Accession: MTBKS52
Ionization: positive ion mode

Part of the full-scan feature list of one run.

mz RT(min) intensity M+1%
259.218 11.66 2.2e1 -
139.992 11.67 3.1e1 -
580.287 11.68 4.5e1 -
280.244 11.68 4.2e1 -
470.238 11.68 3.1e1 -
527.243 11.68 3.1e1 -
650.220 11.68 1.9e1 -
542.304 11.68 1.7e1 -
261.224 11.69 5.2e1 -
598.324 11.69 2.9e1 -
635.209 11.70 2.9e1 -
335.151 11.70 1.5e1 -
143.963 11.70 2.3e1 -
113.015 11.70 1.9e1 -
241.887 11.70 1.3e1 -
523.295 11.71 5.5e1 -
158.966 11.72 4.6e1 -
494.325 11.72 2.0e1 -
637.194 11.72 1.5e1 -
184.988 11.73 2.9e1 -
309.216 11.74 1.4e1 -
598.309 11.75 2.7e1 -
454.305 11.75 2.6e1 -
632.199 11.75 2.0e1 -
497.350 11.76 4.2e1 -
139.992 11.76 4.2e1 -
128.957 11.76 2.5e1 -
113.019 11.76 1.7e1 -
158.962 11.77 3.6e1 -
145.960 11.78 1.6e1 -
651.226 11.79 1.4e1 -
635.206 11.80 1.7e1 -
110.020 11.80 3.6e1 -
143.959 11.81 2.6e1 -
455.224 11.81 1.8e1 -
112.519 11.81 1.5e1 -
523.285 11.82 3.7e1 -
241.893 11.82 1.7e1 -
490.266 11.83 2.3e1 -
155.000 11.84 1.7e1 -
497.358 11.85 2.1e1 -
415.236 11.86 3.9e1 -
143.964 11.86 3.1e1 -
507.282 11.86 6.0e1 -
336.268 11.86 5.6e1 -
158.966 11.86 4.7e1 -
130.970 11.86 1.7e1 -
141.963 11.87 6.5e1 -
486.154 11.87 1.6e1 -
261.225 11.88 4.9e1 -
489.162 11.88 1.8e1 -
113.015 11.89 1.9e1 -
497.351 11.90 2.0e1 -
100.012 11.90 1.3e1 -
115.968 11.91 2.8e1 -
144.987 11.91 1.6e1 -
503.353 11.91 1.3e1 -
243.891 11.91 1.3e1 -
111.523 11.91 3.3e1 -
139.992 11.92 4.4e1 -
507.274 11.92 3.2e1 -
511.390 11.92 2.9e1 -
572.441 11.93 4.9e1 -
542.437 11.93 3.2e1 -
291.257 11.95 6.8e1 -
542.428 11.95 2.8e1 -
184.992 11.95 2.4e1 -
113.018 11.95 2.2e1 -
468.397 11.96 6.6e1 32
498.404 11.96 5.1e1 -
467.366 11.96 4.4e1 -
313.242 11.97 5.5e1 -
512.412 11.97 2.9e1 -
155.004 11.97 2.0e1 -
128.957 11.97 1.9e1 -
253.050 11.97 1.6e1 -
292.263 11.97 1.4e1 -
130.967 11.98 1.6e1 -
393.323 11.99 3.4e1 -
143.966 11.99 2.7e1 -
352.311 12.00 4.3e1 -
113.015 12.01 1.6e1 -
142.995 12.01 1.3e1 -
533.357 12.02 1.6e1 -
586.458 12.02 1.3e1 -
291.261 12.02 4.5e1 -
489.264 12.03 4.3e1 -
471.257 12.03 2.3e1 -
487.148 12.04 1.3e1 -
158.965 12.06 3.9e1 -
261.227 12.06 2.8e1 -
322.299 12.06 2.4e1 -
158.012 12.06 1.5e1 -
438.374 12.07 2.5e1 -
145.955 12.07 1.7e1 -
441.372 12.08 3.9e1 -
128.953 12.08 1.7e1 -
243.890 12.08 1.4e1 -
277.186 12.08 4.4e1 -
291.257 12.08 4.1e1 -
184.989 12.09 3.3e1 -
467.365 12.09 2.3e1 -
371.285 12.11 4.5e1 -
393.329 12.12 5.1e1 -
480.311 12.13 3.3e1 -
261.232 12.13 2.1e1 -
276.636 12.13 1.8e1 -
533.393 12.13 1.6e1 -
597.302 12.14 3.3e1 -
487.157 12.14 1.3e1 -
145.956 12.14 1.2e1 -
415.313 12.15 5.4e1 -
576.404 12.15 1.4e1 -
100.013 12.15 1.3e1 -
349.302 12.16 4.3e1 -
158.966 12.17 4.1e1 -
580.297 12.18 2.4e1 -
154.995 12.18 2.2e1 -
322.304 12.18 1.8e1 -
480.313 12.18 1.7e1 -
493.321 12.18 1.4e1 -
379.315 12.19 6.3e1 -
436.284 12.19 1.7e1 -
352.315 12.19 1.7e1 -
223.992 12.19 1.5e1 -
350.319 12.19 2.1e1 -
201.014 12.19 1.2e1 -
579.304 12.20 5.5e1 -
113.967 12.20 4.8e1 -
140.958 12.21 1.6e1 -
449.300 12.21 1.3e1 -
111.522 12.23 3.6e1 -
327.252 12.23 2.1e1 -
115.965 12.24 2.5e1 -
337.283 12.24 1.2e1 -
415.309 12.26 3.2e1 -
130.971 12.26 1.8e1 -
579.297 12.27 5.1e1 -
158.965 12.28 4.7e1 -
115.971 12.28 2.4e1 -
597.319 12.28 1.9e1 -
380.342 12.28 1.8e1 -
100.017 12.28 1.3e1 -
158.004 12.29 1.6e1 -
349.298 12.30 2.6e1 -
141.963 12.30 5.6e1 -
580.291 12.30 1.3e1 -
101.079 12.30 1.2e1 -
261.227 12.31 1.9e1 -
128.956 12.31 1.4e1 -
130.968 12.32 1.7e1 -
597.305 12.34 1.7e1 -
137.971 12.34 1.4e1 -
110.020 12.35 3.6e1 -
115.968 12.35 2.6e1 -
141.000 12.36 1.7e1 -
128.955 12.36 1.6e1 -
156.992 12.36 1.3e1 -
394.351 12.37 1.6e1 -
433.241 12.39 3.2e1 -
145.957 12.39 2.1e1 -
111.520 12.40 3.5e1 -
140.965 12.40 1.4e1 -
184.989 12.41 3.9e1 -
142.985 12.41 1.6e1 -
145.961 12.43 1.8e1 -
556.443 12.46 3.1e1 -
579.298 12.46 1.4e1 -
112.519 12.46 2.3e1 -
415.235 12.46 2.1e1 -
113.017 12.46 2.0e1 -
165.990 12.46 1.5e1 -
117.957 12.47 1.6e1 -
141.001 12.49 1.9e1 -
489.269 12.49 1.5e1 -
158.969 12.50 3.6e1 -
480.312 12.50 2.6e1 -
149.024 12.51 3.3e1 -
468.402 12.52 3.3e1 -
115.968 12.53 3.0e1 -
243.890 12.53 1.9e1 -
145.956 12.55 2.1e1 -
495.399 12.55 1.4e1 -
512.421 12.56 4.9e1 33
112.522 12.56 2.3e1 -
113.018 12.56 1.9e1 -
141.991 12.57 1.7e1 -
474.363 12.57 1.4e1 -
600.491 12.57 1.2e1 -
523.357 12.58 4.6e1 -
473.347 12.59 4.2e1 -
223.991 12.59 1.8e1 -
158.965 12.61 3.3e1 -
523.363 12.62 3.8e1 -
468.390 12.63 6.3e1 -
473.356 12.63 4.8e1 -
335.259 12.63 3.5e1 -
546.337 12.63 1.4e1 -
512.431 12.64 4.3e1 -
113.966 12.64 3.6e1 -
184.988 12.64 3.5e1 -
113.016 12.65 2.3e1 -
141.963 12.66 6.4e1 -
429.322 12.67 5.8e1 -
438.377 12.67 1.7e1 -
112.518 12.68 2.5e1 -
424.368 12.69 2.8e1 -
451.365 12.70 2.6e1 -
588.374 12.70 2.4e1 -
156.993 12.70 1.3e1 -
186.984 12.71 2.5e1 -
512.419 12.72 4.3e1 -
495.399 12.73 1.5e1 -
115.968 12.74 3.2e1 -
158.968 12.74 3.0e1 -
128.956 12.74 1.7e1 -
101.511 12.74 1.3e1 -
473.351 12.74 4.9e1 -
241.886 12.74 2.1e1 -
184.991 12.75 3.6e1 -
433.241 12.75 1.9e1 -
335.266 12.76 3.4e1 -
182.973 12.77 3.6e1 -
113.017 12.77 2.7e1 -
430.327 12.78 1.7e1 -
154.967 12.79 1.9e1 -
335.262 12.79 3.5e1 -
588.371 12.79 1.8e1 -
110.020 12.80 3.6e1 -
438.383 12.80 1.7e1 -
424.367 12.81 3.2e1 -
158.965 12.81 3.0e1 -
155.001 12.81 1.5e1 -
471.256 12.84 2.1e1 -
184.989 12.85 4.3e1 -
408.367 12.85 3.7e1 -
468.394 12.85 3.3e1 -
154.972 12.85 1.8e1 -
143.963 12.85 5.0e1 -
430.333 12.86 1.8e1 -
141.964 12.87 5.7e1 -
531.274 12.88 3.9e1 -
473.265 12.88 3.1e1 -
562.212 12.88 1.9e1 -
567.216 12.88 1.7e1 -
429.317 12.89 5.0e1 -
491.283 12.89 4.6e1 -
113.963 12.90 3.0e1 -
140.999 12.90 2.4e1 -
241.895 12.90 1.7e1 -
125.972 12.90 1.6e1 -
243.889 12.90 2.0e1 -
408.374 12.91 3.1e1 -
438.391 12.91 2.0e1 -
341.265 12.91 1.6e1 -
363.318 12.92 3.5e1 -
546.317 12.92 1.8e1 -
130.973 12.92 1.5e1 -
531.279 12.93 3.0e1 -
471.253 12.93 1.5e1 -
385.301 12.94 4.7e1 -
465.220 12.94 2.3e1 -
492.283 12.94 1.6e1 -
711.487 12.95 2.9e1 -
874.541 12.95 1.9e1 -
128.960 12.95 1.6e1 -
241.891 12.96 2.2e1 -
182.968 12.96 2.8e1 -
531.407 12.97 3.3e1 -
549.413 12.97 2.0e1 -
113.967 12.98 3.2e1 -
111.521 13.01 4.8e1 -
424.371 13.01 1.6e1 -
241.886 13.01 2.0e1 -
101.073 13.01 1.3e1 -
895.503 13.02 1.7e1 -
873.529 13.03 2.5e1 -
223.990 13.03 1.4e1 -
182.972 13.04 3.4e1 -
141.001 13.04 2.6e1 -
429.326 13.04 2.5e1 -
614.480 13.04 1.3e1 -
115.970 13.05 2.5e1 -
489.271 13.05 2.1e1 -
319.288 13.05 1.3e1 -
711.479 13.06 3.6e1 -
890.549 13.06 2.3e1 -
465.731 13.06 1.8e1 -
142.987 13.06 1.5e1 -
385.297 13.06 2.4e1 -
890.570 13.06 2.1e1 -
143.962 13.07 4.9e1 -
113.019 13.07 2.9e1 -
874.540 13.07 1.6e1 -
565.215 13.08 2.2e1 36
471.251 13.08 1.6e1 -
532.402 13.08 1.6e1 -
531.412 13.09 4.4e1 -
491.288 13.09 3.3e1 -
245.230 13.09 1.5e1 -
140.997 13.10 2.5e1 -
364.345 13.11 1.5e1 -
184.992 13.12 3.5e1 -
111.523 13.15 4.3e1 -
165.990 13.15 1.6e1 -
113.016 13.16 2.8e1 -
243.888 13.16 2.2e1 -
487.363 13.16 1.4e1 -
184.988 13.17 4.7e1 -
245.232 13.17 1.5e1 -
488.162 13.17 1.3e1 -
436.256 13.17 2.2e1 -
363.316 13.17 1.6e1 -
869.488 13.19 2.8e1 -
269.179 13.19 1.2e1 -
457.246 13.20 3.8e1 -
531.399 13.20 2.8e1 -
113.965 13.21 2.5e1 -
111.520 13.22 4.4e1 -
158.967 13.22 2.2e1 -
591.095 13.22 1.9e1 -
489.169 13.23 2.1e1 -
111.523 13.23 3.6e1 -
182.966 13.23 3.2e1 -
263.240 13.25 5.7e1 -
115.969 13.25 2.8e1 -
457.235 13.26 3.5e1 -
145.959 13.27 2.4e1 -
112.517 13.27 2.4e1 -
113.015 13.28 2.5e1 -
591.086 13.28 2.0e1 -
531.380 13.28 1.5e1 -
165.991 13.28 1.8e1 -
339.290 13.28 1.5e1 -
488.175 13.28 1.4e1 -
100.013 13.30 2.3e1 -
223.995 13.30 1.8e1 -
493.167 13.31 2.7e1 -
436.266 13.32 2.1e1 -
111.523 13.34 4.2e1 -
182.968 13.34 3.2e1 -
113.968 13.34 2.6e1 -
591.103 13.34 1.7e1 -
117.965 13.34 1.3e1 -
140.998 13.34 3.2e1 -
482.408 13.34 2.3e1 -
491.168 13.35 4.7e1 -
243.895 13.35 3.7e1 -
487.366 13.36 2.8e1 -
526.443 13.36 2.1e1 -
101.510 13.36 1.2e1 -
487.359 13.37 2.9e1 -
555.299 13.38 1.4e1 -
141.967 13.39 4.7e1 -
117.962 13.39 1.4e1 -
336.328 13.39 1.5e1 -
336.334 13.40 1.9e1 -
101.070 13.40 1.8e1 -
532.373 13.40 1.7e1 -
145.961 13.41 1.8e1 -
640.140 13.41 1.3e1 -
300.980 13.42 2.9e1 -
639.120 13.42 1.9e1 -
418.240 13.42 1.9e1 -
338.286 13.43 3.9e1 -
918.532 13.43 3.4e1 -
100.012 13.43 1.5e1 -
1022.458 13.44 3.9e1 -
579.206 13.44 2.4e1 -
443.340 13.44 2.2e1 -
101.073 13.44 1.9e1 -
580.207 13.45 2.7e1 -
241.887 13.45 1.8e1 -
514.320 13.45 1.7e1 -
154.971 13.45 1.7e1 -
484.280 13.45 6.5e1 -
987.535 13.45 4.5e1 -
115.963 13.45 2.2e1 -
506.264 13.46 4.7e1 -
578.195 13.47 4.8e1 -
511.734 13.47 3.6e1 -
639.131 13.47 2.4e1 -
537.191 13.48 5.6e1 56
291.121 13.48 2.3e1 -
537.201 13.49 6.0e1 -
487.368 13.49 2.4e1 -
243.889 13.49 2.1e1 -
539.696 13.49 1.9e1 -
111.118 13.49 1.5e1 -
101.511 13.49 1.4e1 -
947.538 13.50 3.6e1 50
336.334 13.50 2.3e1 -
781.317 13.50 1.7e1 -
919.512 13.50 1.7e1 -
271.098 13.50 6.7e1 -
491.281 13.50 4.5e1 -
528.329 13.50 3.5e1 -
1018.452 13.50 2.0e1 -
111.118 13.50 1.5e1 -
536.193 13.51 4.8e1 -
